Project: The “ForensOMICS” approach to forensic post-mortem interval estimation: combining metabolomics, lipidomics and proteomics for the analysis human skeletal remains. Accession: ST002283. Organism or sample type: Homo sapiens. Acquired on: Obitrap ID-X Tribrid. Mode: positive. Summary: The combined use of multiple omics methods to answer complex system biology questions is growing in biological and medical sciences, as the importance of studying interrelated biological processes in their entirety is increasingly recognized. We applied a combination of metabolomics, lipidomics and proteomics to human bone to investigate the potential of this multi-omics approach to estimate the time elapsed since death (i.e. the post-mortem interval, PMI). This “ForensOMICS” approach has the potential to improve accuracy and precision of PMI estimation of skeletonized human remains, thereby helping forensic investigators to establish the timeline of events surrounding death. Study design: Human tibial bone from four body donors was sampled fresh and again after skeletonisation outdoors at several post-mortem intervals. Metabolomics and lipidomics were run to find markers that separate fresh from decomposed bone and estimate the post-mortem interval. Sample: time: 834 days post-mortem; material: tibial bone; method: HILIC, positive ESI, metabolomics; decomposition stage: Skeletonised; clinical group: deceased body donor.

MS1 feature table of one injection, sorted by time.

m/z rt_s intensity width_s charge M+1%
568.4768 134 4.4e4 6 - -
270.1440 134 2.5e5 5 - -
732.5087 134 2.4e5 4 2 59
588.4058 134 1.2e5 6 - -
428.2483 134 6.7e4 4 - -
287.1594 134 6.2e4 2 - -
292.1260 134 5.9e4 5 - -
270.3146 134 5.3e4 5 - -
284.3304 135 1.3e5 3 - -
342.3725 135 1.1e5 4 - -
674.4663 135 9.0e4 4 2 85
696.9817 135 7.2e4 4 - -
472.2743 135 5.2e4 2 - -
203.0807 135 5.2e4 6 - -
443.3394 135 4.8e4 25 - -
955.1516 136 2.5e5 7 - -
754.5211 136 2.0e5 4 2 59
256.2990 136 1.9e5 3 - -
254.1379 136 1.5e5 6 - -
223.1533 136 1.3e5 5 - -
933.6397 136 1.2e5 5 - -
402.2690 136 6.1e4 4 - -
186.1118 136 5.8e4 5 - -
358.2431 136 5.8e4 4 - -
257.0988 136 5.4e4 2 - -
775.9845 136 5.1e4 2 - -
314.1701 136 4.7e4 4 - -
117.1018 136 4.6e4 3 - -
201.1091 137 8.7e4 6 - -
286.3094 137 7.8e4 4 - -
895.6051 137 4.5e4 5 2 111
312.3250 137 4.4e4 3 - -
603.0813 137 5.9e4 4 - -
718.9952 137 5.5e4 3 - -
156.0649 137 4.9e4 5 - -
186.2209 137 4.1e4 5 - -
643.4475 138 7.4e4 4 - -
658.1229 138 6.9e4 5 - -
103.9552 138 5.0e4 13 - -
798.5478 139 1.6e5 3 2 97
228.2679 139 1.3e5 3 - -
776.5346 139 1.1e5 6 2 111
617.7564 139 6.8e4 6 - -
762.5189 139 1.9e5 3 2 58
904.6904 139 1.8e5 30 - -
709.9451 139 1.8e5 3 - -
816.6386 139 1.8e5 7 1 62
753.4700 139 1.7e5 5 1 23
793.0625 139 1.5e5 4 - -
550.4176 139 1.5e5 27 - -
553.0520 139 1.4e5 3 - -
618.0906 139 1.4e5 3 - -
242.2836 139 1.4e5 4 - -
134.0629 139 1.3e5 4 - -
508.9937 139 1.3e5 3 - -
740.5070 139 1.3e5 9 2 57
820.5610 139 1.2e5 4 2 95
861.6672 139 1.2e5 4 - -
682.9971 139 1.1e5 25 - -
469.3599 139 1.1e5 6 2 38
638.9711 139 1.1e5 16 - -
183.1122 139 1.1e5 5 - -
718.4929 139 1.1e5 6 - -
719.4968 139 1.1e5 3 - -
227.1383 139 1.0e5 5 - -
519.3760 139 9.6e4 5 - -
437.2352 139 9.4e4 5 - -
668.9824 139 9.1e4 9 - -
744.5811 139 9.0e4 14 - -
735.0209 139 8.8e4 4 - -
773.6157 139 8.7e4 9 - -
452.3939 139 8.4e4 4 - -
523.6685 139 8.1e4 12 - -
877.6614 139 8.0e4 4 - -
999.6782 139 8.0e4 5 - -
577.8668 139 7.9e4 9 - -
139.0861 139 7.9e4 7 - -
632.4320 139 7.8e4 3 3 99
483.8771 139 7.7e4 7 - -
349.1827 139 7.5e4 8 - -
467.3004 139 7.3e4 16 - -
921.6887 139 7.2e4 6 - -
468.3885 139 7.0e4 24 - -
506.3916 139 6.9e4 23 - -
226.1179 139 6.7e4 3 - -
227.1020 139 6.5e4 4 - -
556.4402 139 6.3e4 8 - -
492.3762 139 6.3e4 7 - -
185.0914 139 6.2e4 5 - -
280.1261 139 6.0e4 3 - -
326.2317 139 6.0e4 3 - -
614.4820 139 5.9e4 19 - -
267.1795 139 5.6e4 6 - -
199.1071 139 5.3e4 7 - -
494.3177 139 4.9e4 11 - -
102.1274 139 4.9e4 22 - -
572.9324 139 4.2e4 5 - -
366.2251 140 6.5e4 3 - -
833.6370 141 7.1e4 12 - -
568.0614 141 6.6e4 5 - -
151.0861 141 4.6e4 4 - -
552.3507 141 2.3e5 2 - -
725.8339 141 2.3e5 2 - -
608.3835 141 2.3e5 4 1 25
508.3243 141 2.2e5 4 3 72
665.4174 141 2.2e5 5 2 81
513.8875 141 2.1e5 20 2 45
599.3781 141 1.9e5 4 2 52
491.8748 141 1.9e5 5 - -
709.4433 141 1.8e5 5 - -
327.2005 141 1.7e5 5 - -
687.9319 141 1.7e5 2 - -
483.3756 141 1.7e5 20 - -
522.9999 141 1.7e5 4 3 82
528.4046 141 1.6e5 18 - -
128.0702 141 1.6e5 5 - -
731.4570 141 1.6e5 4 - -
567.7271 141 1.6e5 4 - -
537.6750 141 1.5e5 5 3 67
300.2009 141 1.4e5 5 - -
753.9711 141 1.4e5 4 - -
616.9582 141 1.4e5 6 - -
842.5735 141 1.3e5 4 - -
775.9839 141 1.3e5 2 - -
552.4821 141 1.1e5 5 - -
848.5134 141 1.1e5 3 - -
582.4025 141 1.1e5 3 3 53
258.1441 141 1.1e5 6 - -
656.5294 141 1.1e5 6 - -
784.5321 141 1.1e5 4 2 77
553.3867 141 1.1e5 5 - -
740.4605 141 1.0e5 5 - -
215.1020 141 1.0e5 5 - -
646.9689 141 1.0e5 3 - -
708.5098 141 9.7e4 4 - -
524.4510 141 9.6e4 2 - -
317.2063 141 9.3e4 2 - -
479.3087 141 9.0e4 14 - -
255.1332 141 8.9e4 5 - -
213.1227 141 8.8e4 9 - -
445.2876 141 8.7e4 7 - -
797.9976 141 8.7e4 5 - -
480.4244 141 8.4e4 2 - -
305.1563 141 8.2e4 6 - -
624.9557 141 8.0e4 10 - -
859.1015 141 7.8e4 4 - -
647.1073 141 7.8e4 4 - -
294.1412 141 7.7e4 4 - -
173.0915 141 7.3e4 3 - -
653.4120 141 7.2e4 5 - -
760.4601 141 7.2e4 10 - -
696.8178 141 7.1e4 4 - -
237.0839 141 7.0e4 6 - -
401.2613 141 6.9e4 6 - -
344.2425 141 6.7e4 4 - -
806.5441 141 6.6e4 3 - -
534.3457 141 6.5e4 4 - -
127.0579 141 6.5e4 25 - -
804.4863 141 6.4e4 10 - -
420.4039 141 6.3e4 3 - -
843.0754 141 6.2e4 3 - -
611.3858 141 6.0e4 3 - -
548.1319 141 5.5e4 4 - -
286.2731 141 5.4e4 2 - -
295.1254 141 5.3e4 4 - -
519.0414 141 4.9e4 5 - -
272.1597 141 4.7e4 4 - -
295.1339 141 4.6e4 4 - -
540.4457 141 4.6e4 10 - -
597.0779 142 7.7e4 5 - -
173.4593 143 2.4e5 3 - -
346.2765 143 6.9e4 25 - -
612.0873 143 6.7e4 2 - -
425.3104 143 6.5e4 24 - -
238.1066 143 5.5e4 4 - -
701.8145 143 4.6e4 5 - -
214.2523 143 2.3e5 5 - -
570.6455 143 5.2e4 6 - -
715.1525 144 3.0e5 7 3 125
570.1445 144 1.6e5 6 - -
754.8498 144 9.1e4 5 - -
558.8867 144 8.5e4 5 2 83
569.8933 145 1.3e5 5 2 67
559.1379 145 1.2e5 5 - -
580.9003 145 1.1e5 5 - -
753.8469 146 2.6e5 6 3 88
729.8279 146 2.2e5 5 3 109
716.1558 146 1.3e5 9 - -
581.1506 146 1.1e5 4 - -
226.1431 146 9.6e4 7 - -
170.1170 146 6.5e4 5 - -
755.1838 146 5.5e4 5 - -
543.3394 146 4.2e4 5 - -
768.5222 146 1.9e5 5 3 106
744.5029 146 1.3e5 5 3 99
225.1226 146 1.0e5 5 - -
783.1972 146 9.5e4 5 3 135
591.9062 146 7.6e4 5 - -
563.1363 146 7.5e4 6 - -
759.1781 146 7.0e4 6 3 157
